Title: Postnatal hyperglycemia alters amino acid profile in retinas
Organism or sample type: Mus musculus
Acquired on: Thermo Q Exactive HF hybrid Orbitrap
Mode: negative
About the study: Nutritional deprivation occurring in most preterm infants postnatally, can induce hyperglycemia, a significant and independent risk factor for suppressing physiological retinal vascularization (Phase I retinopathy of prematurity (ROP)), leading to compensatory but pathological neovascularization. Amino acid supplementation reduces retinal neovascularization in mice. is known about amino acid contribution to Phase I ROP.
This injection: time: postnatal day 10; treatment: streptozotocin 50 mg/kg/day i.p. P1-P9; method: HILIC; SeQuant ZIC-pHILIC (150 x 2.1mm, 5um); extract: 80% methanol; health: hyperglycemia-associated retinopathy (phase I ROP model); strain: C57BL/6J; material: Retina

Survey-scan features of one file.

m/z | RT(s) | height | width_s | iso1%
279.3410 | 428 | 1.9e4 | 24 | -
95.9789 | 429 | 1.3e5 | 55 | -
96.9762 | 429 | 1.1e5 | 63 | -
226.0826 | 429 | 8.6e4 | 17 | -
161.0443 | 429 | 7.2e4 | 13 | -
154.9462 | 429 | 6.7e4 | 13 | -
194.9389 | 429 | 5.2e4 | 16 | -
302.9696 | 429 | 4.6e4 | 9 | -
262.9771 | 429 | 4.3e4 | 11 | -
204.0505 | 429 | 3.5e4 | 14 | -
201.0567 | 429 | 1.7e4 | 10 | -
145.9824 | 429 | 1.5e4 | 13 | -
157.0508 | 430 | 1.4e5 | 9 | -
159.0665 | 430 | 1.2e5 | 6 | -
147.0664 | 430 | 1.1e5 | 6 | -
172.0619 | 430 | 6.9e4 | 5 | -
187.0616 | 430 | 5.4e4 | 7 | -
116.0242 | 430 | 5.3e4 | 26 | -
185.0824 | 430 | 5.2e4 | 20 | -
214.0726 | 430 | 4.7e4 | 16 | -
201.0773 | 430 | 4.4e4 | 15 | -
211.0729 | 430 | 4.3e4 | 19 | -
243.0994 | 430 | 4.1e4 | 16 | -
174.0775 | 430 | 4.0e4 | 16 | -
237.0882 | 430 | 3.9e4 | 23 | -
94.9625 | 430 | 3.5e4 | 33 | -
188.0568 | 430 | 3.3e4 | 16 | -
229.0834 | 430 | 3.2e4 | 18 | -
158.0714 | 430 | 3.1e4 | 9 | -
201.0883 | 430 | 2.9e4 | 6 | -
154.0611 | 430 | 2.8e4 | 33 | -
152.0454 | 430 | 2.6e4 | 36 | -
206.0459 | 430 | 2.5e4 | 13 | -
164.0649 | 430 | 2.2e4 | 6 | -
83.0250 | 430 | 2.2e4 | 9 | -
189.0884 | 430 | 2.1e4 | 6 | -
298.9132 | 430 | 2.1e4 | 14 | -
178.0724 | 430 | 2.0e4 | 6 | -
241.0837 | 430 | 1.7e4 | 34 | -
257.1151 | 430 | 1.7e4 | 6 | -
139.9744 | 430 | 1.5e4 | 11 | -
104.0422 | 430 | 1.5e4 | 9 | -
162.9590 | 432 | 8.1e4 | 13 | -
228.9312 | 432 | 5.0e4 | 12 | -
250.0363 | 432 | 2.9e4 | 13 | -
235.0388 | 432 | 2.6e4 | 16 | -
222.9141 | 432 | 1.7e4 | 8 | -
98.0347 | 432 | 1.7e4 | 7 | -
307.0609 | 432 | 1.6e4 | 12 | -
152.0011 | 433 | 1.2e5 | 20 | -
267.0467 | 433 | 9.0e4 | 15 | 10
188.9383 | 433 | 8.5e4 | 10 | -
166.9563 | 433 | 5.9e4 | 16 | -
122.9663 | 433 | 5.4e4 | 13 | -
134.9719 | 433 | 3.9e4 | 13 | -
184.9670 | 433 | 2.7e4 | 13 | -
276.9312 | 433 | 2.6e4 | 24 | -
241.9901 | 433 | 1.9e4 | 13 | -
156.9539 | 433 | 1.9e4 | 9 | -
104.0242 | 433 | 1.8e4 | 7 | -
234.9317 | 433 | 1.5e4 | 10 | -
156.9420 | 434 | 2.3e4 | 13 | -
194.8677 | 434 | 2.2e4 | 25 | -
215.0641 | 434 | 2.0e4 | 5 | -
145.9695 | 434 | 1.7e4 | 12 | -
260.0958 | 434 | 1.5e4 | 18 | -
313.9306 | 436 | 6.3e4 | 17 | -
236.9526 | 436 | 3.4e4 | 24 | 22
186.1125 | 436 | 1.9e4 | 16 | -
203.8335 | 436 | 1.6e4 | 8 | -
101.9797 | 437 | 6.6e4 | 15 | -
207.9443 | 437 | 4.5e4 | 8 | -
185.9622 | 437 | 2.2e4 | 10 | -
167.9515 | 437 | 1.6e4 | 11 | -
89.0384 | 438 | 1.2e5 | 14 | -
252.9297 | 438 | 2.9e4 | 10 | -
237.9497 | 438 | 2.5e4 | 24 | -
236.9793 | 438 | 1.9e4 | 13 | -
257.9350 | 438 | 1.6e4 | 12 | -
251.0314 | 438 | 1.6e4 | 11 | -
186.9574 | 440 | 3.6e4 | 10 | -
147.9618 | 440 | 2.2e4 | 16 | -
136.1000 | 441 | 3.6e4 | 18 | -
130.1127 | 441 | 3.5e4 | 14 | -
165.0311 | 441 | 1.9e4 | 21 | -
131.0351 | 443 | 1.1e5 | 10 | -
116.0341 | 443 | 8.3e4 | 17 | -
316.9206 | 443 | 6.5e4 | 9 | -
339.9269 | 443 | 4.1e4 | 11 | 16
273.0758 | 443 | 3.9e4 | 16 | -
401.8984 | 443 | 3.4e4 | 7 | -
172.0619 | 443 | 2.9e4 | 10 | -
200.0933 | 443 | 2.0e4 | 7 | -
357.9375 | 443 | 2.0e4 | 11 | -
189.0031 | 444 | 8.5e4 | 18 | -
157.0509 | 444 | 6.8e4 | 11 | -
209.9483 | 444 | 6.6e4 | 15 | 15
231.0980 | 444 | 5.2e4 | 23 | 11
225.9259 | 444 | 5.0e4 | 10 | -
90.0086 | 444 | 3.4e4 | 9 | -
184.0718 | 444 | 3.2e4 | 15 | -
106.0204 | 444 | 2.2e4 | 10 | -
222.0625 | 444 | 2.2e4 | 9 | -
184.0620 | 444 | 2.2e4 | 10 | -
374.0328 | 444 | 1.9e4 | 16 | -
174.0775 | 444 | 1.9e4 | 7 | -
500.0243 | 444 | 1.8e4 | 7 | -
251.9993 | 444 | 1.6e4 | 20 | -
150.9199 | 445 | 8.8e4 | 17 | -
124.9828 | 445 | 8.6e4 | 11 | -
236.0042 | 445 | 7.9e4 | 28 | -
241.8985 | 445 | 6.6e4 | 8 | -
328.0994 | 445 | 3.9e4 | 12 | -
146.9973 | 445 | 3.4e4 | 16 | -
146.9320 | 445 | 2.7e4 | 12 | -
357.0889 | 445 | 2.2e4 | 16 | -
437.0285 | 445 | 2.2e4 | 19 | -
350.0813 | 445 | 2.0e4 | 10 | -
94.9622 | 445 | 1.9e4 | 13 | -
196.0718 | 447 | 3.7e4 | 13 | -
193.0707 | 447 | 3.3e4 | 21 | -
130.0596 | 447 | 3.2e4 | 17 | -
249.8925 | 447 | 1.6e4 | 11 | -
93.0177 | 449 | 4.3e4 | 10 | -
213.0122 | 449 | 2.9e4 | 17 | -
294.0939 | 449 | 2.8e4 | 16 | -
239.9868 | 449 | 1.9e4 | 14 | -
598.1501 | 450 | 1.4e5 | 12 | 22
80.9640 | 450 | 9.1e4 | 24 | -
191.0300 | 450 | 6.0e4 | 14 | -
533.1848 | 450 | 4.2e4 | 10 | 23
152.9181 | 450 | 3.3e4 | 17 | -
411.1267 | 450 | 2.7e4 | 18 | 21
135.0573 | 450 | 2.3e4 | 6 | -
449.1158 | 450 | 2.2e4 | 14 | -
176.0553 | 451 | 4.3e4 | 16 | -
620.1319 | 451 | 2.3e4 | 10 | -
386.1203 | 453 | 8.6e4 | 17 | 18
145.0506 | 453 | 7.0e4 | 7 | -
157.0509 | 453 | 3.1e4 | 9 | -
331.0659 | 453 | 3.0e4 | 19 | -
423.0905 | 453 | 1.7e4 | 14 | -
642.1142 | 453 | 1.7e4 | 8 | -
266.9949 | 454 | 1.3e5 | 7 | -
264.1086 | 454 | 1.1e5 | 18 | -
131.0351 | 454 | 6.2e4 | 13 | -
128.0083 | 454 | 5.8e4 | 16 | -
204.0868 | 454 | 4.7e4 | 17 | -
269.0803 | 454 | 3.8e4 | 19 | -
150.0161 | 454 | 3.7e4 | 16 | -
418.0977 | 454 | 2.5e4 | 16 | -
159.0666 | 454 | 2.4e4 | 7 | -
307.0893 | 454 | 2.3e4 | 10 | -
270.0803 | 454 | 2.0e4 | 16 | -
222.8584 | 454 | 1.8e4 | 8 | -
155.0087 | 455 | 1.4e5 | 17 | -
470.1888 | 455 | 9.9e4 | 14 | 21
244.0933 | 455 | 6.4e4 | 19 | -
158.1175 | 455 | 5.2e4 | 18 | -
135.0013 | 455 | 4.1e4 | 10 | 19
220.1183 | 455 | 1.6e4 | 16 | -
160.0968 | 457 | 4.7e4 | 18 | -
129.0312 | 457 | 2.3e4 | 14 | -
266.9923 | 458 | 1.3e5 | 7 | 12
267.1497 | 458 | 1.0e5 | 7 | 17
202.1076 | 458 | 7.9e4 | 17 | -
136.0271 | 458 | 4.9e4 | 19 | -
93.0177 | 458 | 3.6e4 | 12 | -
738.2709 | 458 | 2.4e4 | 15 | 59
222.8613 | 458 | 1.8e4 | 11 | -
803.2361 | 460 | 5.9e4 | 15 | 45
137.0232 | 460 | 5.2e4 | 16 | -
121.0282 | 460 | 3.2e4 | 8 | -
116.9273 | 460 | 2.8e4 | 6 | -
543.1401 | 460 | 2.3e4 | 15 | -
664.1971 | 460 | 2.0e4 | 10 | -
492.1710 | 460 | 1.6e4 | 18 | -
307.0656 | 460 | 1.6e4 | 21 | -
121.0395 | 461 | 3.4e4 | 56 | -
135.0589 | 461 | 3.4e4 | 14 | -
135.0021 | 461 | 3.3e4 | 16 | -
825.2183 | 461 | 3.2e4 | 14 | 46
94.9964 | 461 | 3.1e4 | 37 | -
118.9170 | 461 | 2.7e4 | 7 | -
505.1721 | 461 | 2.6e4 | 14 | 20
139.0501 | 463 | 5.9e4 | 17 | -
302.0000 | 463 | 5.8e4 | 11 | -
267.1497 | 464 | 9.3e4 | 5 | -
558.1399 | 464 | 3.9e4 | 17 | -
478.1611 | 464 | 2.2e4 | 24 | -
172.0619 | 464 | 2.1e4 | 20 | -
92.0242 | 465 | 1.1e5 | 11 | -
253.0494 | 465 | 8.1e4 | 12 | 13
280.0857 | 465 | 5.4e4 | 15 | -
94.9624 | 465 | 3.8e4 | 20 | -
175.0616 | 465 | 2.7e4 | 7 | -
847.1991 | 465 | 2.5e4 | 7 | -
352.0586 | 465 | 2.0e4 | 21 | -
163.0615 | 467 | 6.7e4 | 11 | -
388.1360 | 467 | 3.9e4 | 15 | 19
